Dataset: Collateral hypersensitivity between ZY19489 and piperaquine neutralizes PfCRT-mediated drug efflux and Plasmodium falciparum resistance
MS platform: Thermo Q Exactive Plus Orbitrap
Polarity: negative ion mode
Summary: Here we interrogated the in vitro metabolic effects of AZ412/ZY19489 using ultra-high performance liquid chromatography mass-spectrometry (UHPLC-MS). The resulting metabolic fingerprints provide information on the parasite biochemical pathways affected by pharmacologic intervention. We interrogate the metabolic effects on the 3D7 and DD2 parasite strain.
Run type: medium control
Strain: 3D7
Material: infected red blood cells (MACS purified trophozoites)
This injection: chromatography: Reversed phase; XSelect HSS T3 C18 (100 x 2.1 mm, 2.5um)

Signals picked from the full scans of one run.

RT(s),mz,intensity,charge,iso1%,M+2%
232,287.050,7.8e5,1,9,-
233,143.108,1.3e6,-,-,-
234,132.030,1.2e7,-,-,-
235,157.123,4.5e6,-,-,-
236,141.017,1.2e6,-,-,-
236,132.030,8.2e6,-,-,-
237,87.045,2.5e6,-,-,-
238,87.045,3.0e6,-,-,-
238,115.077,1.3e6,-,-,-
241,141.017,1.7e6,-,-,-
245,141.017,1.8e6,1,5,1
247,143.108,1.4e6,-,-,-
248,87.045,2.5e6,-,-,-
249,87.045,2.8e6,-,-,-
251,157.123,5.1e6,-,-,-
253,87.045,2.7e6,-,-,-
254,157.123,5.0e6,1,0,-
254,115.077,1.3e6,-,-,-
255,141.017,1.8e6,-,-,-
257,157.123,4.7e6,-,-,-
258,143.108,1.3e6,-,-,-
260,141.017,1.7e6,-,-,-
260,115.077,1.2e6,-,-,-
262,87.045,2.6e6,-,-,-
267,87.045,2.4e6,-,-,-
268,157.123,5.2e6,-,-,-
270,87.045,2.7e6,-,-,-
270,143.108,1.4e6,-,-,-
271,141.017,1.8e6,-,-,-
277,143.108,1.2e6,-,-,-
283,141.017,1.6e6,-,-,-
283,143.108,1.3e6,-,-,-
283,115.077,1.2e6,-,-,-
284,157.123,5.1e6,-,-,-
291,143.108,1.4e6,-,-,-
295,87.045,2.5e6,-,-,-
295,143.108,1.3e6,-,-,-
296,141.017,1.7e6,-,-,-
298,157.123,5.5e6,-,-,-
298,115.077,1.3e6,-,-,-
299,87.045,2.9e6,-,-,-
302,141.017,1.5e6,-,-,-
304,157.123,5.4e6,-,-,-
304,143.108,1.5e6,-,-,-
306,115.077,1.1e6,-,-,-
312,152.002,1.6e6,1,3,5
316,157.123,5.1e6,-,-,-
329,141.017,1.7e6,-,-,-
329,143.108,1.5e6,-,-,-
329,115.077,1.2e6,-,-,-
333,141.017,1.8e6,-,-,-
333,182.989,8.2e5,-,-,-
333,217.003,7.8e5,-,-,-
336,143.108,1.3e6,-,-,-
339,141.017,1.7e6,-,-,-
342,157.123,5.5e6,-,-,-
342,143.108,1.5e6,-,-,-
342,115.077,1.2e6,-,-,-
342,255.233,8.3e5,1,18,-
344,143.108,1.4e6,-,-,-
347,157.123,5.5e6,-,-,-
347,143.108,1.5e6,-,-,-
350,141.017,1.6e6,-,-,-
351,143.108,1.4e6,-,-,-
359,182.989,7.8e5,-,-,-
359,157.123,5.3e6,-,-,-
360,157.123,5.4e6,-,-,-
363,141.017,9.0e5,-,-,-
364,121.030,1.1e6,-,-,-
368,96.970,5.1e6,-,-,-
368,87.045,3.0e6,-,-,-
369,96.970,5.6e6,-,-,-
370,143.108,1.4e6,-,-,-
370,233.155,8.5e5,-,-,-
373,96.970,7.1e6,-,-,-
375,96.970,9.0e6,-,-,-
379,96.970,8.8e6,-,-,-
380,87.045,2.3e6,-,-,-
381,157.123,4.2e6,-,-,-
382,96.970,1.3e7,-,-,-
386,157.123,4.8e6,-,-,-
386,115.077,1.2e6,-,-,-
387,87.045,2.7e6,-,-,-
392,96.970,1.5e7,-,-,-
393,157.123,4.5e6,-,-,-
393,87.045,2.3e6,-,-,-
393,96.970,1.4e7,-,-,-
395,96.970,1.7e7,-,-,-
395,157.123,4.4e6,-,-,-
396,87.045,2.5e6,-,-,-
396,157.123,4.5e6,-,-,-
399,96.970,1.8e7,-,-,-
399,87.045,2.1e6,-,-,-
400,96.970,1.9e7,-,-,-
400,174.947,8.7e5,-,-,-
403,164.072,2.5e6,-,-,-
404,164.072,7.8e6,-,-,-
404,157.124,3.7e6,-,-,-
406,96.970,2.2e7,-,-,-
406,164.072,1.3e7,1,11,-
406,262.049,2.2e6,1,10,1
407,96.970,2.0e7,-,-,-
409,96.970,2.5e7,-,-,-
410,171.139,8.1e5,-,-,-
412,159.103,8.5e5,-,-,-
413,96.970,3.1e7,-,-,-
415,157.123,3.7e6,-,-,-
415,130.087,1.1e6,-,-,-
415,171.139,8.8e5,-,-,-
415,96.970,3.1e7,-,-,-
416,96.970,3.7e7,-,-,-
417,130.087,1.2e6,-,-,-
418,96.970,4.5e7,-,-,-
420,96.970,4.4e7,-,-,-
420,87.045,2.0e6,-,-,-
422,174.947,8.1e5,-,-,-
423,96.970,5.8e7,-,-,-
423,140.977,8.2e5,-,-,-
426,96.970,6.2e7,-,-,-
426,143.108,9.3e5,-,-,-
426,171.103,8.6e5,-,-,-
426,174.947,8.2e5,-,-,-
426,171.139,8.2e5,-,-,-
426,130.087,1.4e6,-,-,-
429,194.947,7.2e7,1,0,-
429,292.924,3.9e7,1,0,3
429,176.936,1.6e7,-,-,-
429,390.901,1.1e7,1,1,3
429,488.878,3.4e6,-,-,-
429,140.977,1.0e6,-,-,-
429,174.947,8.0e5,-,-,-
429,87.045,2.5e6,-,-,-
429,586.855,1.5e6,-,-,-
429,115.077,9.1e5,-,-,-
430,96.970,7.4e7,1,0,1
431,130.087,1.4e6,-,-,-
431,196.951,1.3e6,-,-,-
432,96.970,7.0e7,-,-,-
433,140.977,1.1e6,-,-,-
434,130.087,1.3e6,-,-,-
435,115.077,9.2e5,-,-,-
435,143.108,8.6e5,-,-,-
435,174.947,8.1e5,-,-,-
437,96.970,5.2e7,1,0,-
437,130.087,1.3e6,-,-,-
442,87.045,1.9e6,-,-,-
442,174.947,9.0e5,-,-,-
442,412.883,8.0e5,-,-,-
443,141.017,1.3e6,-,-,-
446,132.946,1.2e6,-,-,-
447,157.123,3.0e6,-,-,-
448,141.017,1.5e6,1,5,1
448,182.989,7.7e5,-,-,-
449,132.946,1.8e6,-,-,-
454,157.123,2.6e6,-,-,-
457,154.928,1.3e6,-,-,-
458,200.098,2.9e6,1,9,67
458,132.946,2.8e6,-,-,-
458,197.808,2.8e6,1,2,48
458,195.811,2.3e6,1,2,-
459,134.943,1.0e6,-,-,-
460,157.124,2.5e6,-,-,-
460,87.045,2.1e6,-,-,-
460,214.114,9.8e5,1,9,67
462,87.045,1.8e6,-,-,-
465,159.103,8.4e5,-,-,-
474,130.087,1.5e6,-,-,-
479,128.035,1.4e6,-,-,-
481,256.161,3.3e6,1,13,68
482,226.145,7.8e5,1,14,-
482,128.035,2.1e7,1,7,-
482,164.012,2.4e6,-,-,-
485,128.035,1.8e8,1,6,1
485,199.969,8.7e6,1,3,9
485,117.019,1.3e6,1,5,-
485,257.078,1.0e6,-,-,-
485,159.103,7.8e5,-,-,-
485,130.087,2.3e6,-,-,-
485,165.015,1.0e6,1,13,-
486,116.035,8.5e5,1,8,3
487,128.035,2.5e8,1,0,1
487,128.035,2.9e8,1,0,1
487,164.012,2.0e7,1,6,34
487,129.039,1.8e7,1,2,1
487,87.045,1.9e6,-,-,-
488,257.078,4.3e6,1,11,-
488,144.030,1.9e6,1,6,-
490,130.087,3.2e6,-,-,-
490,116.072,1.3e6,1,6,-
490,114.056,9.9e5,-,-,-
493,130.087,3.0e6,1,11,-
493,87.045,2.4e6,-,-,-
493,141.017,1.9e6,-,-,-
493,164.072,8.1e5,1,11,-
494,157.123,2.8e6,-,-,-
495,87.045,2.6e6,-,-,-
496,157.123,3.1e6,-,-,-
496,89.024,8.8e5,-,-,-
498,141.017,2.7e6,-,-,-
505,87.045,2.7e6,-,-,-
